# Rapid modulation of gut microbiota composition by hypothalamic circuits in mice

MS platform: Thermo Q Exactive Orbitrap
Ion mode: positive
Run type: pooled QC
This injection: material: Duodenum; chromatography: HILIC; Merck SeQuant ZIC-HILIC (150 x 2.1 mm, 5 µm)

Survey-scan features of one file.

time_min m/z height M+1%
28.38 175.087 1.9e4 -
28.43 60.045 6.3e5 -
28.43 110.020 1.6e5 -
28.43 83.042 9.5e4 -
28.43 181.097 3.7e4 -
28.43 326.305 3.2e4 -
28.43 83.045 3.0e4 -
28.43 202.180 2.2e4 -
28.48 83.071 4.2e4 -
28.48 424.305 3.0e4 -
28.48 283.282 2.3e4 -
28.53 400.320 3.3e4 -
28.53 263.024 2.3e4 -
28.53 138.103 2.0e4 -
28.59 104.071 7.4e5 -
28.59 76.039 4.7e5 -
28.59 61.040 3.2e5 -
28.59 184.933 1.5e5 -
28.59 84.044 1.0e5 -
28.59 225.959 8.9e4 -
28.59 82.053 8.2e4 -
28.59 158.154 3.1e4 -
28.59 91.088 2.8e4 -
28.59 283.103 2.8e4 -
28.59 146.096 2.6e4 -
28.59 822.753 2.5e4 -
28.59 154.086 2.4e4 -
28.59 124.039 2.2e4 -
28.59 169.133 2.1e4 -
28.59 434.326 2.0e4 -
28.64 62.060 3.3e5 -
28.64 220.977 4.3e4 -
28.64 182.092 3.9e4 -
28.64 151.059 3.6e4 -
28.64 250.178 3.1e4 -
28.64 185.092 2.9e4 -
28.64 158.081 2.8e4 -
28.64 480.367 2.7e4 -
28.64 183.091 2.3e4 -
28.64 186.124 2.1e4 -
28.70 130.159 6.7e5 -
28.70 108.068 6.4e5 -
28.70 72.081 4.4e5 -
28.70 83.041 3.0e5 -
28.70 114.055 5.7e4 -
28.70 150.091 2.8e4 -
28.70 115.123 2.5e4 -
28.70 158.093 2.1e4 -
28.70 164.092 1.9e4 -
28.75 74.071 2.8e4 -
28.75 308.294 2.5e4 -
28.75 187.087 2.2e4 -
28.75 168.113 2.1e4 -
28.75 105.110 2.0e4 -
28.80 84.058 7.4e5 -
28.80 82.048 6.9e5 -
28.80 95.035 2.1e4 -
28.86 84.044 1.1e5 -
28.86 103.955 6.8e4 -
28.86 146.060 2.8e4 -
28.86 82.065 2.8e4 -
28.86 234.077 2.4e4 -
28.86 212.139 2.2e4 -
28.86 758.567 2.1e4 -
28.91 107.967 1.0e6 -
28.91 200.103 3.4e4 -
28.91 164.107 3.1e4 -
28.91 188.139 2.7e4 -
28.91 79.030 2.4e4 -
28.91 246.889 2.2e4 -
28.96 82.048 7.6e5 -
28.96 172.097 2.4e4 -
28.96 137.050 2.1e4 -
29.01 110.060 5.3e4 -
29.01 215.125 2.7e4 -
29.01 137.107 2.5e4 -
29.01 179.118 2.5e4 -
29.01 159.113 2.4e4 -
29.01 196.126 2.3e4 -
29.01 195.149 2.2e4 -
29.12 231.170 2.8e4 -
29.12 177.102 2.7e4 -
29.17 83.040 2.7e5 -
29.17 83.068 7.0e4 -
29.23 84.057 9.7e5 -
29.23 60.045 7.3e5 -
29.23 83.081 3.1e5 7
29.23 103.095 7.0e4 -
29.23 162.076 3.2e4 -
29.23 109.076 2.8e4 -
29.28 130.050 3.1e5 -
29.28 83.073 3.1e4 -
29.28 82.065 2.6e4 -
29.28 183.897 2.2e4 -
29.28 183.092 2.1e4 -
29.33 61.040 3.8e5 -
29.33 84.044 1.1e5 -
29.33 115.050 4.4e4 -
29.33 256.263 4.1e4 -
29.33 190.107 2.4e4 -
29.33 185.128 2.1e4 -
29.39 60.045 6.8e5 4
29.39 82.053 6.9e4 -
29.39 113.034 5.9e4 -
29.39 280.263 3.8e4 -
29.39 210.112 3.0e4 -
29.39 202.180 3.0e4 -
29.39 355.340 2.7e4 -
29.39 189.888 2.2e4 -
29.39 224.139 2.1e4 -
29.44 102.091 1.1e6 -
29.44 108.068 6.4e5 -
29.44 79.990 4.3e5 -
29.44 85.084 2.7e5 -
29.44 369.351 6.6e4 37
29.44 164.967 4.9e4 -
29.44 83.047 3.7e4 -
29.44 355.283 3.5e4 -
29.44 372.289 3.2e4 -
29.44 211.144 3.2e4 -
29.44 128.143 2.9e4 -
29.44 154.061 2.7e4 -
29.44 137.051 2.5e4 -
29.44 158.093 2.4e4 -
29.44 167.056 2.3e4 -
29.44 121.084 2.2e4 -
29.44 564.359 2.2e4 -
29.44 786.599 2.1e4 -
29.44 186.124 1.9e4 -
29.49 82.048 7.6e5 -
29.49 83.063 7.2e5 -
29.49 88.076 5.2e5 -
29.49 83.080 3.3e5 -
29.49 114.070 6.4e4 -
29.49 138.906 2.5e4 -
29.49 122.071 2.2e4 -
29.49 144.175 2.1e4 -
29.49 354.279 2.1e4 -
29.55 76.039 4.5e5 -
29.55 83.040 3.2e5 -
29.55 62.060 3.1e5 -
29.55 83.069 6.0e4 -
29.55 171.076 5.1e4 -
29.55 171.113 3.5e4 -
29.55 200.103 3.5e4 -
29.55 214.119 2.7e4 -
29.55 172.152 2.4e4 -
29.55 177.102 2.4e4 -
29.55 170.096 2.2e4 -
29.55 182.009 2.2e4 -
29.55 388.305 2.0e4 -
29.60 66.034 1.9e5 -
29.60 82.053 8.0e4 -
29.60 126.022 7.5e4 -
29.60 114.063 6.6e4 -
29.60 138.116 3.0e4 -
29.60 170.081 2.7e4 -
29.60 73.028 2.1e4 -
29.60 391.283 2.1e4 -
29.60 110.027 2.1e4 -
29.65 83.041 2.4e5 -
29.65 83.081 1.8e5 -
29.65 83.048 3.6e4 -
29.76 184.108 2.9e4 -
29.81 82.048 8.0e5 -
29.81 108.068 6.6e5 -
29.81 60.081 3.0e5 -
29.81 66.034 1.9e5 -
29.81 114.070 6.9e4 -
29.81 135.092 2.3e4 -
29.81 425.287 2.0e4 -
29.87 88.076 5.3e5 -
29.87 424.305 2.2e4 -
29.87 480.368 2.0e4 -
29.92 82.053 6.8e4 -
29.92 81.065 5.0e4 -
29.92 142.117 2.1e4 -
29.92 137.948 2.0e4 -
29.92 192.077 1.9e4 -
29.98 158.081 2.0e4 -
30.03 94.053 4.3e5 -
30.03 83.080 1.7e5 -
30.03 132.097 2.8e4 -
30.03 231.170 2.5e4 -
30.03 81.051 2.0e4 -
30.08 82.048 6.7e5 -
30.14 81.042 1.2e5 -
30.14 95.064 5.1e4 -
30.14 61.084 2.2e4 -
30.19 96.064 4.7e5 -
30.19 83.040 1.6e5 -
30.25 149.071 2.7e4 -
30.25 164.107 2.2e4 -
30.25 196.097 2.1e4 -
30.30 130.159 8.2e5 -
30.30 82.048 7.4e5 -
30.30 61.040 2.1e5 -
30.30 348.310 2.0e4 -
30.35 83.081 1.9e5 -
30.46 84.057 5.2e5 -
